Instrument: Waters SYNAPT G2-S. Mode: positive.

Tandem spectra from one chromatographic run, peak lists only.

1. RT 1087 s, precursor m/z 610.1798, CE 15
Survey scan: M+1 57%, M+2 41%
• 147.0657 <224>
• 221.0839 <496>
• 266.9982 <608>
• 267.9989 <202>
• 268.9939 <82>
• 281.0496 <503>
• 282.0510 <132>
• 283.0469 <100>
• 326.9655 <70>
• 327.9651 <60>
• 355.0682 <999>
• 356.0696 <335>
• 357.0651 <201>
• 400.9813 <215>
• 401.9821 <122>
• 402.9790 <78>
• 415.0356 <77>
• 610.1809 <97>

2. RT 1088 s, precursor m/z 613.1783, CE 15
• 147.0677 <221>
• 221.0859 <501>
• 222.0840 <336>
• 266.9938 <172>
• 266.9996 <234>
• 267.9981 <316>
• 268.9951 <570>
• 281.0521 <209>
• 282.0517 <390>
• 283.0443 <221>
• 283.0540 <141>
• 284.0470 <146>
• 355.0661 <380>
• 356.0692 <475>
• 357.0661 <999>
• 358.0643 <409>
• 401.9814 <113>
• 402.9843 <247>

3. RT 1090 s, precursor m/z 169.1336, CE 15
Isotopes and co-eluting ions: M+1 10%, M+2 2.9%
• 104.0486 <759>
• 108.0803 <685>
• 116.0489 <450>
• 124.0385 <327>
• 127.0580 <568>
• 128.0617 <627>
• 151.0226 <490>
• 169.1308 <999>

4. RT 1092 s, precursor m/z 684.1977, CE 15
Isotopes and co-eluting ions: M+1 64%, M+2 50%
• 147.0659 <220>
• 207.0318 <302>
• 221.0833 <415>
• 222.0844 <98>
• 266.9968 <309>
• 281.0495 <217>
• 324.9846 <153>
• 341.0162 <999>
• 342.0160 <383>
• 343.0146 <206>
• 355.0680 <360>
• 356.0693 <124>
• 400.9828 <192>
• 401.9834 <72>
• 429.0864 <500>
• 430.0853 <233>
• 431.0828 <111>
• 684.1911 <101>

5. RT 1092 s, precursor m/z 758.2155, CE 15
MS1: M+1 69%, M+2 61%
• 147.0655 <271>
• 149.0443 <93>
• 207.0316 <184>
• 221.0841 <321>
• 266.9983 <164>
• 281.0497 <999>
• 282.0507 <319>
• 283.0469 <153>
• 326.9647 <175>
• 341.0159 <490>
• 342.0163 <141>
• 343.0149 <119>
• 355.0674 <190>
• 415.0338 <148>
• 429.0853 <210>
• 430.0869 <81>
• 503.1046 <183>
• 758.2154 <161>

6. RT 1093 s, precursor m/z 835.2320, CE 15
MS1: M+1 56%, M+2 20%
• 147.0663 <213>
• 207.0345 <156>
• 221.0840 <689>
• 222.0860 <222>
• 223.0801 <263>
• 266.9972 <235>
• 267.9981 <210>
• 268.9948 <280>
• 281.0498 <999>
• 282.0502 <404>
• 283.0468 <477>
• 341.0173 <301>
• 343.0147 <199>
• 355.0673 <793>
• 356.0685 <792>
• 357.0666 <773>
• 358.0660 <193>
• 835.2310 <205>

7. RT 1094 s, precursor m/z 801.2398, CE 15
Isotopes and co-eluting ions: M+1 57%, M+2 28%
• 112.8966 <661>
• 147.0781 <569>
• 222.0880 <584>
• 224.8880 <999>
• 267.9383 <707>
• 296.3283 <599>
• 310.1997 <553>
• 343.2632 <738>
• 347.0285 <738>
• 364.9813 <553>
• 501.3302 <553>
• 511.4843 <922>
• 519.3648 <615>
• 569.8750 <645>
• 578.4134 <584>
• 665.9343 <584>
• 765.5425 <707>
• 786.6097 <553>

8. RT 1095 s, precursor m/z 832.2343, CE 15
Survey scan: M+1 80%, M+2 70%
• 147.0655 <137>
• 207.0316 <164>
• 221.0840 <391>
• 266.9980 <306>
• 281.0500 <742>
• 282.0479 <97>
• 283.0456 <119>
• 326.9649 <128>
• 341.0109 <103>
• 341.0173 <225>
• 342.0181 <74>
• 355.0680 <999>
• 356.0695 <300>
• 357.0685 <142>
• 400.9844 <106>
• 415.0348 <107>
• 429.0821 <94>
• 832.2330 <219>

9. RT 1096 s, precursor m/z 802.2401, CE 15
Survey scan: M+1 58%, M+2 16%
• 153.0895 <91>
• 181.1665 <591>
• 277.7397 <101>
• 279.2286 <103>
• 329.1821 <128>
• 339.2870 <135>
• 486.4178 <175>
• 496.3869 <153>
• 519.7870 <999>
• 539.9270 <96>
• 545.2991 <153>
• 549.2194 <140>
• 569.3139 <106>
• 604.8978 <177>
• 766.0631 <101>
• 774.6450 <133>
• 776.6973 <140>
• 786.7022 <103>

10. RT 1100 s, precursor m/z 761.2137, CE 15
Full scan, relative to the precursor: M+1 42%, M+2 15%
• 147.0659 <497>
• 207.0339 <182>
• 221.0835 <426>
• 266.9994 <171>
• 281.0500 <999>
• 282.0503 <779>
• 283.0443 <469>
• 283.0510 <453>
• 284.0452 <177>
• 326.9645 <301>
• 341.0155 <374>
• 342.0165 <311>
• 343.0148 <458>
• 344.0160 <200>
• 417.0313 <216>
• 429.0843 <153>
• 430.0835 <155>
• 761.2126 <245>

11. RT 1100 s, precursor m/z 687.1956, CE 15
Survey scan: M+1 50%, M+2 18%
• 147.0661 <386>
• 207.0320 <363>
• 221.0838 <418>
• 222.0847 <220>
• 223.0806 <215>
• 266.9988 <324>
• 281.0495 <210>
• 324.9837 <197>
• 341.0172 <738>
• 342.0154 <644>
• 343.0136 <999>
• 344.0143 <455>
• 357.0645 <315>
• 358.0714 <300>
• 429.0842 <260>
• 430.0879 <214>
• 431.0842 <709>
• 687.1942 <224>

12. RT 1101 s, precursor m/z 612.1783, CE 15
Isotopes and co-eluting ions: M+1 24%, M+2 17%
• 147.0656 <350>
• 221.0836 <549>
• 222.0837 <330>
• 223.0785 <133>
• 223.0866 <116>
• 266.9985 <470>
• 267.9984 <414>
• 268.9970 <399>
• 281.0497 <553>
• 282.0508 <405>
• 283.0487 <239>
• 355.0678 <855>
• 356.0697 <499>
• 357.0652 <999>
• 358.0694 <295>
• 400.9836 <124>
• 402.9808 <279>
• 417.0300 <164>

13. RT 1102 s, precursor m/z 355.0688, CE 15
• 103.0767 <207>
• 115.0550 <146>
• 136.1108 <233>
• 188.8482 <165>
• 224.9276 <176>
• 250.9681 <999>
• 251.9612 <330>
• 266.9961 <704>
• 267.0139 <173>
• 272.2059 <161>
• 282.9918 <150>
• 283.0468 <327>
• 305.9257 <154>
• 324.9806 <450>
• 324.9909 <242>
• 326.9601 <605>
• 327.0002 <156>
• 342.9948 <161>

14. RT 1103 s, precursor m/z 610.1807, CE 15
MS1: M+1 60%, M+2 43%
• 147.0656 <193>
• 149.0459 <80>
• 221.0840 <337>
• 265.0184 <63>
• 266.9976 <658>
• 267.9972 <166>
• 268.9949 <91>
• 281.0505 <462>
• 282.0500 <145>
• 326.9636 <105>
• 355.0685 <999>
• 356.0682 <289>
• 357.0660 <219>
• 400.9816 <202>
• 401.9837 <98>
• 402.9805 <61>
• 415.0363 <54>
• 610.1808 <145>

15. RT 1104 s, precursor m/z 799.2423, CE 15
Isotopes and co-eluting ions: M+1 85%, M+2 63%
• 112.0474 <999>
• 184.0705 <659>
• 283.1917 <619>
• 324.9868 <500>
• 331.3160 <509>
• 334.9557 <509>
• 395.4554 <500>
• 421.3047 <949>
• 442.6898 <619>
• 444.3680 <539>
• 498.3100 <490>
• 500.1450 <470>
• 552.5068 <664>
• 584.5229 <519>
• 685.3950 <679>
• 711.5905 <899>
• 722.3884 <569>
• 781.2542 <839>

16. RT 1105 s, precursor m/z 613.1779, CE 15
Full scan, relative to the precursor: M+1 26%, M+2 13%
• 147.0647 <267>
• 221.0825 <336>
• 221.0889 <153>
• 223.0842 <239>
• 266.9982 <475>
• 267.9967 <195>
• 268.9944 <633>
• 270.0001 <205>
• 281.0515 <442>
• 282.0502 <137>
• 283.0483 <513>
• 328.9616 <155>
• 355.0688 <425>
• 355.0799 <149>
• 356.0696 <565>
• 357.0669 <999>
• 358.0684 <378>
• 402.9785 <191>

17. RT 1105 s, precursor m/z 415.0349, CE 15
• 147.0668 <156>
• 189.1145 <181>
• 200.1383 <126>
• 207.8622 <630>
• 270.2235 <137>
• 278.1899 <101>
• 326.9651 <999>
• 327.9631 <293>
• 328.9626 <593>
• 328.9702 <171>
• 330.9604 <145>
• 384.9507 <867>
• 398.3372 <137>
• 398.9991 <211>
• 400.0023 <112>
• 400.9785 <277>
• 401.9758 <126>
• 415.0329 <348>

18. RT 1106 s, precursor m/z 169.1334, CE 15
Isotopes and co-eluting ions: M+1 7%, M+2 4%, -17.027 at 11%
• 105.0699 <373>
• 109.0753 <872>
• 129.0686 <531>
• 132.0840 <999>
• 147.8280 <680>
• 151.0232 <531>
• 152.0698 <872>
• 153.1283 <510>
• 169.1343 <829>

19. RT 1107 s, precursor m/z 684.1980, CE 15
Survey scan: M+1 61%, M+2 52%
• 147.0655 <158>
• 149.0452 <71>
• 207.0323 <337>
• 221.0836 <387>
• 222.0835 <91>
• 266.9978 <295>
• 281.0504 <230>
• 324.9851 <139>
• 341.0162 <999>
• 342.0163 <335>
• 343.0138 <176>
• 355.0683 <364>
• 356.0695 <143>
• 400.9818 <111>
• 429.0858 <476>
• 430.0858 <239>
• 431.0826 <145>
• 684.1964 <171>

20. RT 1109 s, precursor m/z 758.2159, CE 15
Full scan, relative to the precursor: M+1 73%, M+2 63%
• 147.0655 <212>
• 149.0448 <87>
• 207.0322 <181>
• 221.0839 <266>
• 222.0835 <86>
• 266.9981 <124>
• 281.0499 <999>
• 282.0502 <245>
• 283.0479 <162>
• 326.9644 <137>
• 341.0154 <398>
• 342.0150 <131>
• 355.0663 <204>
• 415.0349 <186>
• 429.0862 <183>
• 503.1022 <122>
• 504.1020 <76>
• 758.2153 <168>

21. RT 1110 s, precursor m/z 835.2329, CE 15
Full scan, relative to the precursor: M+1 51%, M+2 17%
• 147.0647 <268>
• 207.0315 <268>
• 221.0839 <332>
• 222.0838 <168>
• 266.9991 <227>
• 267.9980 <188>
• 281.0447 <180>
• 281.0505 <567>
• 282.0498 <571>
• 283.0471 <443>
• 341.0153 <273>
• 342.0172 <247>
• 355.0681 <999>
• 356.0677 <625>
• 357.0651 <602>
• 358.0643 <305>
• 429.0869 <149>
• 835.2377 <239>

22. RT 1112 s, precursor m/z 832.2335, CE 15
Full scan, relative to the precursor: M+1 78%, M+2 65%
• 147.0657 <146>
• 207.0333 <89>
• 221.0837 <495>
• 222.0842 <100>
• 266.9971 <303>
• 281.0504 <706>
• 282.0502 <172>
• 283.0476 <95>
• 326.9644 <119>
• 341.0154 <290>
• 355.0679 <999>
• 356.0698 <326>
• 357.0667 <217>
• 400.9825 <92>
• 415.0339 <139>
• 429.0871 <116>
• 503.1023 <81>
• 832.2363 <206>

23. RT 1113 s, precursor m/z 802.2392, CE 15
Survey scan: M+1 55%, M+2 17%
• 115.0774 <129>
• 153.9791 <999>
• 184.0732 <87>
• 212.1633 <107>
• 225.1266 <145>
• 343.0704 <94>
• 377.2946 <100>
• 422.7958 <84>
• 495.5154 <204>
• 501.4018 <91>
• 506.7784 <107>
• 685.3069 <123>
• 686.8693 <162>
• 699.9376 <91>
• 712.5002 <94>
• 733.8875 <97>
• 738.4489 <87>
• 776.6767 <87>

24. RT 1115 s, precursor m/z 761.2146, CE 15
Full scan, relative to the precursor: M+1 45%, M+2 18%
• 147.0652 <379>
• 207.0316 <353>
• 221.0833 <517>
• 222.0837 <194>
• 281.0496 <999>
• 282.0480 <412>
• 282.0557 <193>
• 283.0461 <488>
• 283.0550 <364>
• 284.0456 <204>
• 341.0186 <397>
• 342.0162 <417>
• 343.0131 <428>
• 417.0341 <254>
• 430.0854 <163>
• 505.1033 <266>
• 761.2048 <218>
• 761.2207 <166>

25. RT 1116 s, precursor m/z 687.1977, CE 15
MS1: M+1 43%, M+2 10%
• 147.0659 <367>
• 207.0309 <354>
• 221.0829 <460>
• 223.0786 <195>
• 267.9990 <133>
• 268.9935 <141>
• 281.0491 <149>
• 283.0484 <265>
• 341.0155 <399>
• 342.0169 <588>
• 343.0121 <999>
• 344.0155 <338>
• 355.0694 <236>
• 356.0671 <188>
• 357.0638 <208>
• 430.0860 <219>
• 431.0848 <500>
• 687.1935 <165>

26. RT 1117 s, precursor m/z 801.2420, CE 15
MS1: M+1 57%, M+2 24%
• 127.0563 <340>
• 215.8484 <446>
• 228.1603 <457>
• 246.7786 <393>
• 283.0496 <553>
• 296.2892 <351>
• 327.2006 <351>
• 418.2820 <446>
• 429.0858 <999>
• 436.3114 <478>
• 503.3268 <414>
• 546.2738 <383>
• 609.0529 <383>
• 735.0596 <542>
• 741.6166 <393>
• 773.6437 <414>
• 777.6416 <563>
• 801.2426 <478>

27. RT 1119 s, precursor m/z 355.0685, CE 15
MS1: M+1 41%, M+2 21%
• 178.9628 <200>
• 240.9494 <229>
• 250.9657 <999>
• 250.9804 <359>
• 266.9968 <900>
• 268.9781 <739>
• 270.9567 <276>
• 270.9777 <198>
• 310.2758 <364>
• 310.9698 <234>
• 317.0439 <286>
• 326.9638 <343>
• 337.1703 <213>
• 338.2085 <255>
• 339.1806 <364>
• 340.1845 <224>
• 341.0108 <401>
• 342.0199 <213>

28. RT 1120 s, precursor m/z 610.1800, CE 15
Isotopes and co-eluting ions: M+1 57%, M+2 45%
• 147.0651 <191>
• 149.0440 <74>
• 221.0840 <460>
• 222.0815 <82>
• 265.0169 <83>
• 266.9976 <595>
• 267.9982 <168>
• 268.9977 <121>
• 281.0501 <567>
• 282.0494 <158>
• 326.9613 <71>
• 355.0683 <999>
• 356.0683 <356>
• 357.0652 <238>
• 400.9843 <225>
• 401.9824 <110>
• 415.0332 <78>
• 610.1808 <80>

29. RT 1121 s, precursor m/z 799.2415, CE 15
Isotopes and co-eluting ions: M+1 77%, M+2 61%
• 112.8957 <622>
• 184.0109 <386>
• 281.0476 <565>
• 375.0689 <421>
• 519.2341 <447>
• 538.4922 <570>
• 595.7965 <456>
• 635.6046 <631>
• 637.2739 <579>
• 644.0414 <438>
• 705.9351 <500>
• 708.3064 <473>
• 723.9018 <386>
• 752.5658 <386>
• 766.9601 <500>
• 772.6313 <792>
• 772.6544 <978>
• 774.6396 <999>

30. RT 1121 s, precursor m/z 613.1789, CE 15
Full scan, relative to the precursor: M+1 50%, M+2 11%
• 106.0302 <774>
• 221.0825 <517>
• 222.0841 <300>
• 223.0786 <220>
• 266.9995 <562>
• 267.9992 <227>
• 268.9937 <439>
• 269.0009 <311>
• 281.0511 <195>
• 283.0448 <272>
• 355.0692 <485>
• 356.0695 <323>
• 357.0612 <426>
• 357.0682 <999>
• 357.0756 <243>
• 358.0675 <359>
• 400.9804 <197>
• 402.9839 <178>

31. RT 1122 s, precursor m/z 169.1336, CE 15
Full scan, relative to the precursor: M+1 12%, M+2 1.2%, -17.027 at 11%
• 112.0959 <310>
• 113.0691 <603>
• 132.0526 <396>
• 151.1200 <396>
• 152.1073 <792>
• 153.1415 <339>
• 169.1312 <999>

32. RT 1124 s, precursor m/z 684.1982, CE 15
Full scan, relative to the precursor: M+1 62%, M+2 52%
• 147.0656 <198>
• 207.0314 <326>
• 221.0842 <448>
• 222.0846 <104>
• 266.9983 <326>
• 267.9994 <88>
• 281.0498 <245>
• 324.9851 <160>
• 341.0160 <999>
• 342.0160 <390>
• 343.0138 <212>
• 355.0668 <349>
• 356.0680 <193>
• 357.0675 <107>
• 429.0849 <563>
• 430.0847 <197>
• 431.0852 <135>
• 684.2040 <87>

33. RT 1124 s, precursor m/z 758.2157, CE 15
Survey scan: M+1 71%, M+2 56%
• 147.0664 <205>
• 149.0446 <81>
• 207.0316 <177>
• 221.0841 <266>
• 266.9983 <80>
• 281.0502 <999>
• 282.0508 <240>
• 283.0484 <114>
• 326.9653 <159>
• 341.0157 <376>
• 342.0167 <188>
• 343.0158 <90>
• 355.0685 <209>
• 415.0344 <177>
• 416.0344 <65>
• 429.0854 <146>
• 503.1034 <117>
• 758.2160 <139>

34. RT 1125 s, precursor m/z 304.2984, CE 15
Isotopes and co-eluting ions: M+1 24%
• 112.0221 <229>
• 159.0904 <51>
• 174.0552 <46>
• 191.0016 <38>
• 193.9834 <42>
• 202.0782 <38>
• 204.1013 <49>
• 212.2369 <870>
• 213.2388 <123>
• 220.0778 <56>
• 222.9347 <49>
• 246.1500 <92>
• 250.9695 <96>
• 262.1774 <70>
• 272.1607 <185>
• 272.1667 <49>
• 290.1684 <63>
• 304.2970 <999>

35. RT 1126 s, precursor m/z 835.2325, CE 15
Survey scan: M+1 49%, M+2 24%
• 147.0659 <294>
• 221.0825 <455>
• 266.9993 <305>
• 268.9961 <214>
• 281.0452 <299>
• 281.0505 <578>
• 282.0493 <259>
• 282.0551 <210>
• 283.0483 <484>
• 341.0153 <247>
• 343.0160 <263>
• 355.0685 <999>
• 356.0663 <574>
• 357.0610 <313>
• 357.0706 <734>
• 358.0676 <251>
• 402.9827 <176>
• 415.0320 <207>

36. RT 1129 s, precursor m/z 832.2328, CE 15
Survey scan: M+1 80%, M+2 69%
• 147.0656 <197>
• 207.0319 <157>
• 221.0841 <442>
• 266.9981 <325>
• 267.9982 <100>
• 281.0501 <677>
• 282.0505 <150>
• 283.0472 <87>
• 326.9640 <92>
• 341.0163 <262>
• 342.0170 <108>
• 355.0681 <999>
• 356.0686 <318>
• 357.0670 <144>
• 415.0379 <86>
• 429.0844 <97>
• 503.1069 <69>
• 832.2338 <192>

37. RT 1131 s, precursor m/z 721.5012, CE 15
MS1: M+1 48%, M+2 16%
• 112.8939 <228>
• 147.0666 <85>
• 193.1925 <133>
• 248.1081 <999>
• 252.8756 <966>
• 261.7695 <211>
• 368.8887 <73>
• 391.8290 <88>
• 413.3071 <80>
• 437.3682 <85>
• 552.5218 <135>
• 612.6981 <130>
• 653.1907 <115>
• 667.9207 <186>
• 695.5903 <148>
• 697.7422 <78>
• 705.5975 <80>
• 718.4686 <75>

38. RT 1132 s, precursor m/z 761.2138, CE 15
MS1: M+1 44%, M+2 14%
• 147.0646 <311>
• 207.0303 <211>
• 221.0825 <333>
• 223.0791 <212>
• 281.0493 <999>
• 282.0494 <694>
• 283.0463 <594>
• 284.0488 <256>
• 326.9670 <214>
• 328.9618 <229>
• 341.0140 <515>
• 342.0158 <372>
• 343.0140 <551>
• 416.0356 <203>
• 417.0347 <282>
• 431.0825 <225>
• 505.1031 <229>
• 761.2083 <205>

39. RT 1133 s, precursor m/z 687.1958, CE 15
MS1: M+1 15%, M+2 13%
• 147.0661 <269>
• 207.0315 <258>
• 221.0833 <523>
• 223.0805 <299>
• 267.0004 <276>
• 268.9937 <180>
• 281.0499 <177>
• 341.0160 <416>
• 342.0174 <535>
• 343.0140 <999>
• 355.0678 <187>
• 356.0695 <227>
• 357.0688 <210>
• 402.9801 <199>
• 429.0897 <190>
• 431.0851 <502>
• 432.0853 <269>
• 687.2014 <303>

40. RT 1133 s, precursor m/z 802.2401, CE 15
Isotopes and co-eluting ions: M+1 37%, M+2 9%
• 320.7171 <500>
• 321.9391 <792>
• 356.0650 <439>
• 420.1875 <451>
• 441.0356 <402>
• 449.1670 <451>
• 467.8924 <999>
• 481.5662 <414>
• 486.3505 <695>
• 509.4070 <670>
• 519.4135 <560>
• 604.5244 <487>
• 627.6462 <402>
• 642.3898 <755>
• 642.6768 <524>
• 663.2010 <828>
• 712.2257 <512>
• 776.3996 <402>

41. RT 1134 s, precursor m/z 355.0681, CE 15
• 217.0553 <359>
• 225.7901 <631>
• 238.2901 <973>
• 252.9476 <546>
• 252.9666 <988>
• 257.1999 <350>
• 266.9942 <533>
• 268.9123 <535>
• 268.9977 <508>
• 295.2499 <754>
• 296.2840 <368>
• 296.9176 <447>
• 324.9883 <999>
• 326.9634 <692>
• 328.0075 <338>
• 339.1890 <596>
• 341.0192 <806>
• 344.9752 <587>

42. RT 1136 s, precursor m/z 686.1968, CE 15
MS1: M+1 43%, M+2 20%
• 147.0656 <316>
• 149.0450 <223>
• 207.0313 <531>
• 208.0323 <215>
• 221.0831 <471>
• 222.0853 <332>
• 266.9985 <332>
• 341.0169 <999>
• 342.0161 <910>
• 343.0117 <970>
• 355.0659 <391>
• 356.0681 <313>
• 357.0641 <295>
• 401.9828 <223>
• 429.0842 <251>
• 430.0887 <511>
• 431.0838 <579>
• 686.1987 <376>

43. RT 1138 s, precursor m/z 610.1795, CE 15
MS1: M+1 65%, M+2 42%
• 147.0654 <193>
• 207.0325 <113>
• 221.0830 <417>
• 222.0839 <85>
• 266.9975 <644>
• 267.9980 <191>
• 268.9947 <82>
• 281.0507 <565>
• 282.0517 <141>
• 283.0488 <75>
• 326.9648 <118>
• 355.0681 <999>
• 356.0690 <423>
• 357.0656 <277>
• 400.9823 <300>
• 402.9746 <78>
• 415.0354 <135>
• 610.1812 <144>

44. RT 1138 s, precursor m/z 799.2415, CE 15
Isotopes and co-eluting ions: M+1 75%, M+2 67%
• 184.0762 <488>
• 195.1868 <885>
• 207.0373 <409>
• 207.2099 <760>
• 354.1665 <579>
• 355.0699 <999>
• 375.7167 <465>
• 412.6724 <454>
• 492.4059 <488>
• 507.4455 <397>
• 518.7120 <511>
• 598.6605 <375>
• 599.5251 <738>
• 620.8760 <409>
• 702.1077 <454>
• 766.3776 <397>
• 796.4029 <488>
• 797.5972 <534>

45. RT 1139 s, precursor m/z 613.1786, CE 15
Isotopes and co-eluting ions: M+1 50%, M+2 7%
• 147.0649 <137>
• 221.0837 <291>
• 222.0835 <338>
• 223.0810 <159>
• 252.9691 <196>
• 266.9993 <358>
• 267.9985 <420>
• 268.9974 <424>
• 270.0002 <188>
• 282.0501 <276>
• 283.0460 <662>
• 355.0679 <659>
• 356.0693 <572>
• 357.0589 <269>
• 357.0674 <999>
• 358.0642 <529>
• 359.0696 <145>
• 402.9820 <484>

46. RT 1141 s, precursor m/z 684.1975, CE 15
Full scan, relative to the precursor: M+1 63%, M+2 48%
• 147.0662 <187>
• 149.0448 <97>
• 207.0319 <352>
• 221.0834 <396>
• 266.9988 <284>
• 281.0501 <275>
• 324.9852 <141>
• 341.0162 <999>
• 342.0163 <348>
• 343.0131 <199>
• 355.0683 <389>
• 356.0684 <135>
• 357.0646 <96>
• 400.9814 <147>
• 429.0867 <516>
• 430.0875 <238>
• 431.0835 <118>
• 684.1979 <143>

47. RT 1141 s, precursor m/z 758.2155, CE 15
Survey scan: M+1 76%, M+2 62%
• 147.0658 <245>
• 207.0320 <213>
• 221.0832 <276>
• 266.9982 <141>
• 281.0496 <999>
• 282.0507 <261>
• 283.0464 <122>
• 326.9642 <205>
• 341.0154 <446>
• 342.0162 <154>
• 343.0147 <84>
• 355.0677 <142>
• 356.0677 <93>
• 415.0338 <141>
• 429.0857 <214>
• 503.1024 <146>
• 504.1060 <80>
• 758.2160 <184>

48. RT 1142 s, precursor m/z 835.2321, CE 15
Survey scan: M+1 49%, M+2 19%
• 147.0649 <282>
• 221.0839 <656>
• 222.0844 <239>
• 223.0814 <338>
• 266.9964 <222>
• 267.9964 <177>
• 281.0496 <727>
• 282.0492 <461>
• 283.0471 <724>
• 341.0157 <233>
• 343.0157 <208>
• 355.0665 <999>
• 356.0703 <582>
• 357.0661 <972>
• 358.0676 <351>
• 417.0290 <207>
• 431.0868 <170>
• 835.2333 <329>

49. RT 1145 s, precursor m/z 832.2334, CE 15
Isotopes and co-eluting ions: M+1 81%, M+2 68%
• 147.0654 <182>
• 207.0320 <193>
• 221.0839 <551>
• 222.0838 <116>
• 266.9978 <291>
• 281.0495 <744>
• 282.0509 <168>
• 283.0455 <111>
• 326.9648 <106>
• 341.0160 <238>
• 342.0170 <85>
• 355.0681 <999>
• 356.0623 <91>
• 356.0693 <325>
• 357.0682 <197>
• 400.9828 <94>
• 415.0357 <131>
• 832.2340 <119>

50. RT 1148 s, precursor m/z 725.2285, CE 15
• 114.8933 <743>
• 133.1002 <695>
• 272.0118 <707>
• 334.7369 <536>
• 339.2365 <475>
• 342.9174 <426>
• 360.0233 <439>
• 367.0999 <670>
• 381.2260 <585>
• 453.3514 <390>
• 455.3343 <597>
• 461.3514 <487>
• 496.4351 <670>
• 526.4649 <500>
• 553.1219 <682>
• 692.5241 <439>
• 698.0554 <609>
• 718.5094 <999>

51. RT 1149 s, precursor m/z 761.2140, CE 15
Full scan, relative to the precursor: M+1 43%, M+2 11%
• 147.0646 <300>
• 207.0314 <224>
• 221.0831 <338>
• 223.0794 <185>
• 266.9988 <217>
• 281.0498 <999>
• 282.0504 <783>
• 283.0467 <751>
• 284.0484 <260>
• 328.9633 <141>
• 341.0155 <475>
• 342.0192 <307>
• 343.0136 <329>
• 355.0697 <142>
• 418.0320 <136>
• 431.0830 <194>
• 432.0823 <139>
• 761.2122 <221>

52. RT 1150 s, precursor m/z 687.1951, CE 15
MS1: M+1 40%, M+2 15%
• 147.0659 <252>
• 207.0315 <250>
• 221.0837 <278>
• 266.9975 <197>
• 267.9957 <121>
• 281.0491 <137>
• 283.0464 <134>
• 326.9824 <182>
• 341.0154 <502>
• 342.0133 <288>
• 343.0149 <999>
• 344.0154 <178>
• 355.0680 <258>
• 357.0655 <333>
• 402.9789 <171>
• 429.0849 <170>
• 430.0879 <373>
• 431.0835 <590>

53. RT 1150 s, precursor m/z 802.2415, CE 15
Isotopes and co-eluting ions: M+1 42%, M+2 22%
• 125.0006 <218>
• 184.0710 <569>
• 283.9876 <296>
• 292.2923 <195>
• 320.7160 <173>
• 336.4042 <999>
• 354.7697 <195>
• 371.0652 <201>
• 400.9823 <190>
• 505.3876 <262>
• 541.2467 <173>
• 559.9927 <312>
• 628.4631 <246>
• 751.0016 <262>
• 759.7536 <190>
• 775.9852 <195>
• 778.6850 <179>
• 796.5058 <407>

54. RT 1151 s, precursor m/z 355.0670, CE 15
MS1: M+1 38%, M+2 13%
• 103.0736 <146>
• 157.0656 <127>
• 184.1093 <178>
• 223.1669 <197>
• 250.9682 <999>
• 252.1751 <168>
• 252.9601 <276>
• 267.0008 <222>
• 268.0048 <184>
• 324.9784 <146>
• 324.9880 <231>
• 325.9846 <323>
• 326.9654 <127>
• 340.1825 <129>
• 340.1968 <242>
• 341.0190 <247>
• 343.2089 <130>
• 355.0652 <133>

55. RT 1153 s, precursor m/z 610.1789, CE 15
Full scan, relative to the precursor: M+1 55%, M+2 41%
• 147.0658 <160>
• 221.0830 <482>
• 222.0837 <96>
• 265.0192 <90>
• 266.9977 <706>
• 267.9976 <192>
• 268.9953 <89>
• 281.0490 <539>
• 282.0490 <112>
• 326.9641 <138>
• 355.0674 <999>
• 356.0672 <410>
• 357.0656 <215>
• 382.0886 <145>
• 400.9805 <253>
• 401.9827 <82>
• 415.0329 <95>
• 610.1769 <102>

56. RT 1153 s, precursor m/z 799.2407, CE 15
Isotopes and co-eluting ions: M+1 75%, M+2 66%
• 184.0751 <649>
• 219.1790 <284>
• 252.2987 <999>
• 261.2255 <306>
• 262.7540 <539>
• 295.2423 <430>
• 491.3753 <335>
• 502.3276 <299>
• 502.3844 <306>
• 504.1357 <357>
• 508.3547 <379>
• 518.4003 <321>
• 625.5057 <328>
• 678.2057 <292>
• 699.5335 <365>
• 729.3646 <423>
• 787.3617 <401>
• 799.2421 <292>

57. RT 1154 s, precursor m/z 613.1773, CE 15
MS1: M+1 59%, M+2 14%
• 221.0814 <302>
• 222.0880 <216>
• 223.0828 <487>
• 266.9994 <279>
• 268.0013 <298>
• 268.9987 <388>
• 269.9937 <196>
• 281.0500 <346>
• 282.0523 <514>
• 283.0456 <337>
• 284.0481 <194>
• 328.9616 <229>
• 355.0684 <577>
• 356.0684 <489>
• 357.0670 <999>
• 358.0691 <353>
• 359.0664 <169>
• 402.9783 <265>

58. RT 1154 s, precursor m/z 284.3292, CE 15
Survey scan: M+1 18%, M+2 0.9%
• 126.8892 <60>
• 159.9219 <50>
• 173.1086 <45>
• 178.9629 <130>
• 194.0911 <62>
• 201.1177 <95>
• 222.9313 <77>
• 244.1154 <52>
• 248.9909 <47>
• 250.9680 <89>
• 251.9628 <77>
• 252.9420 <47>
• 252.9494 <88>
• 254.1857 <62>
• 266.9955 <169>
• 267.9986 <93>
• 268.9941 <81>
• 284.3282 <999>

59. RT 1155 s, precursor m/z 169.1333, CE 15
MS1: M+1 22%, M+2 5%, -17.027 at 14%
• 100.9552 <231>
• 108.0583 <411>
• 128.0637 <566>
• 137.0876 <943>
• 169.1361 <999>

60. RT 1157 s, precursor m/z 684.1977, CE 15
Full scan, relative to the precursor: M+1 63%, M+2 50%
• 147.0658 <171>
• 207.0319 <298>
• 221.0838 <286>
• 222.0846 <89>
• 266.9977 <266>
• 281.0500 <264>
• 282.0513 <87>
• 324.9848 <115>
• 341.0163 <999>
• 342.0172 <324>
• 343.0145 <203>
• 355.0680 <342>
• 356.0677 <169>
• 400.9814 <134>
• 429.0865 <512>
• 430.0850 <180>
• 431.0843 <182>
• 684.1987 <165>

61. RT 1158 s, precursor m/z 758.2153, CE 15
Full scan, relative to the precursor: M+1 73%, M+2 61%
• 147.0658 <243>
• 149.0445 <87>
• 207.0320 <196>
• 221.0833 <233>
• 266.9993 <103>
• 281.0500 <999>
• 282.0505 <276>
• 283.0486 <125>
• 326.9650 <172>
• 341.0166 <367>
• 342.0175 <159>
• 343.0171 <68>
• 355.0678 <171>
• 415.0339 <190>
• 429.0853 <138>
• 430.0863 <80>
• 503.1042 <160>
• 758.2159 <145>

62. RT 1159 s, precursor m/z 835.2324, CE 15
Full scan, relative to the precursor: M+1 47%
• 147.0652 <170>
• 149.0470 <230>
• 207.0307 <254>
• 221.0839 <505>
• 223.0824 <265>
• 266.9966 <353>
• 267.9985 <259>
• 281.0511 <575>
• 282.0492 <442>
• 283.0466 <531>
• 326.9648 <250>
• 342.0163 <243>
• 343.0147 <218>
• 355.0668 <908>
• 356.0684 <747>
• 357.0689 <999>
• 358.0674 <369>
• 835.2308 <358>

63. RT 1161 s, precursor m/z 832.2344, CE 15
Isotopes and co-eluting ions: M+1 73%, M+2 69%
• 147.0656 <125>
• 207.0317 <166>
• 221.0835 <388>
• 222.0833 <68>
• 266.9972 <314>
• 267.9967 <61>
• 281.0506 <595>
• 282.0493 <166>
• 326.9661 <67>
• 341.0173 <186>
• 355.0687 <999>
• 356.0683 <380>
• 357.0671 <161>
• 400.9823 <92>
• 415.0326 <63>
• 416.0324 <58>
• 429.0844 <81>
• 832.2345 <132>

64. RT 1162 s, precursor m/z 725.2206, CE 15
• 129.0546 <564>
• 153.0902 <412>
• 207.0370 <587>
• 221.0794 <486>
• 281.0485 <611>
• 299.0600 <494>
• 344.9741 <611>
• 368.8974 <870>
• 371.0981 <999>
• 394.0880 <658>
• 463.0178 <505>
• 483.1699 <482>
• 490.1282 <447>
• 548.0228 <529>
• 552.5048 <423>
• 561.3942 <541>
• 670.8040 <740>
• 701.6047 <541>

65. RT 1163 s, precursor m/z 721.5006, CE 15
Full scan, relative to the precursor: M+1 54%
• 211.1426 <476>
• 249.1682 <872>
• 262.7572 <444>
• 295.2330 <428>
• 298.1588 <729>
• 303.0974 <412>
• 357.2716 <444>
• 411.3455 <428>
• 520.4451 <999>
• 552.9670 <428>
• 565.5154 <444>
• 571.1950 <412>
• 601.4153 <587>
• 601.7419 <650>
• 605.6298 <698>
• 611.9420 <650>
• 658.5461 <523>
• 716.8882 <523>

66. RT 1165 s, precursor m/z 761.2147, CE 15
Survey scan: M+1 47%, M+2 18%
• 147.0664 <471>
• 207.0321 <240>
• 221.0842 <395>
• 222.0869 <272>
• 266.9978 <228>
• 281.0512 <963>
• 282.0490 <997>
• 283.0477 <999>
• 300.0142 <229>
• 326.9636 <260>
• 341.0182 <365>
• 342.0173 <412>
• 343.0143 <606>
• 355.0666 <357>
• 416.0344 <209>
• 431.0821 <208>
• 505.0991 <268>
• 761.2134 <423>

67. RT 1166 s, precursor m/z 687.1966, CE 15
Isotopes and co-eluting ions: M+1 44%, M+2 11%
• 147.0654 <400>
• 207.0320 <678>
• 209.0294 <392>
• 221.0832 <529>
• 223.0804 <399>
• 266.9987 <282>
• 268.9953 <405>
• 283.0467 <329>
• 341.0182 <526>
• 342.0158 <322>
• 343.0146 <987>
• 344.0162 <501>
• 356.0695 <256>
• 357.0636 <363>
• 358.0662 <334>
• 431.0851 <999>
• 432.0859 <423>
• 687.2041 <276>

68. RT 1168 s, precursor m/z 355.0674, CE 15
• 103.0750 <145>
• 213.1065 <258>
• 237.1646 <353>
• 243.0150 <274>
• 250.9665 <461>
• 266.9904 <201>
• 266.9983 <999>
• 268.0001 <432>
• 268.9826 <172>
• 268.9919 <187>
• 270.2441 <245>
• 282.9268 <212>
• 324.0023 <212>
• 324.9873 <303>
• 325.9565 <166>
• 326.9651 <320>
• 339.1888 <150>
• 341.0175 <293>

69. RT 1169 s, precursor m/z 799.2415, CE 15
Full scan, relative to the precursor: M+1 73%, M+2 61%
• 112.9860 <477>
• 113.8900 <414>
• 207.2280 <397>
• 276.7334 <676>
• 361.3301 <556>
• 450.8824 <999>
• 455.3206 <539>
• 475.0182 <505>
• 484.9285 <528>
• 543.6003 <409>
• 639.3842 <471>
• 644.2318 <420>
• 661.3619 <528>
• 673.3264 <505>
• 674.9490 <590>
• 678.1148 <403>
• 689.0906 <437>
• 781.7974 <579>

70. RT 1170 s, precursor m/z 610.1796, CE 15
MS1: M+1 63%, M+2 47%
• 147.0664 <164>
• 148.0649 <68>
• 221.0833 <412>
• 222.0849 <82>
• 266.9973 <582>
• 267.9947 <62>
• 268.0013 <66>
• 281.0499 <420>
• 282.0495 <130>
• 283.0476 <82>
• 355.0680 <999>
• 356.0689 <358>
• 357.0651 <145>
• 357.0712 <78>
• 358.0645 <58>
• 400.9811 <160>
• 401.9802 <73>
• 415.0350 <117>

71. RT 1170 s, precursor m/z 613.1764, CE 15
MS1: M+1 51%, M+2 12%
• 147.0666 <370>
• 221.0829 <464>
• 223.0798 <642>
• 266.9959 <739>
• 267.9989 <259>
• 268.9955 <493>
• 269.0076 <202>
• 281.0498 <397>
• 282.0479 <213>
• 283.0449 <407>
• 355.0672 <432>
• 356.0669 <535>
• 357.0626 <999>
• 357.0714 <508>
• 358.0605 <318>
• 358.0677 <293>
• 402.9771 <284>
• 613.1780 <260>

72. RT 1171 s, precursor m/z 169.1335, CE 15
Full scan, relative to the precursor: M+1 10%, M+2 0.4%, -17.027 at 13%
• 112.0854 <223>
• 115.0527 <330>
• 127.1317 <999>
• 128.0648 <207>
• 135.0941 <565>
• 142.0781 <311>
• 142.1758 <320>
• 151.1199 <226>
• 153.0726 <377>
• 153.1373 <245>
• 167.0761 <292>

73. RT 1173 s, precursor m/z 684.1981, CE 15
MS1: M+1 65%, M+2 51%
• 147.0658 <229>
• 149.0454 <82>
• 207.0318 <310>
• 221.0836 <409>
• 266.9977 <345>
• 281.0501 <237>
• 282.0526 <80>
• 324.9842 <128>
• 341.0159 <999>
• 342.0166 <323>
• 343.0140 <195>
• 355.0684 <345>
• 356.0670 <138>
• 400.9833 <109>
• 429.0861 <533>
• 430.0868 <244>
• 431.0832 <115>
• 684.1956 <235>

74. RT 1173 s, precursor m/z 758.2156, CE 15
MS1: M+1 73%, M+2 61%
• 147.0657 <157>
• 207.0323 <203>
• 221.0845 <218>
• 222.0849 <79>
• 266.9988 <147>
• 281.0503 <999>
• 282.0513 <231>
• 283.0468 <90>
• 326.9648 <134>
• 341.0164 <474>
• 342.0165 <149>
• 355.0674 <190>
• 415.0334 <175>
• 429.0852 <155>
• 430.0859 <62>
• 503.1021 <140>
• 504.1054 <67>
• 758.2151 <180>
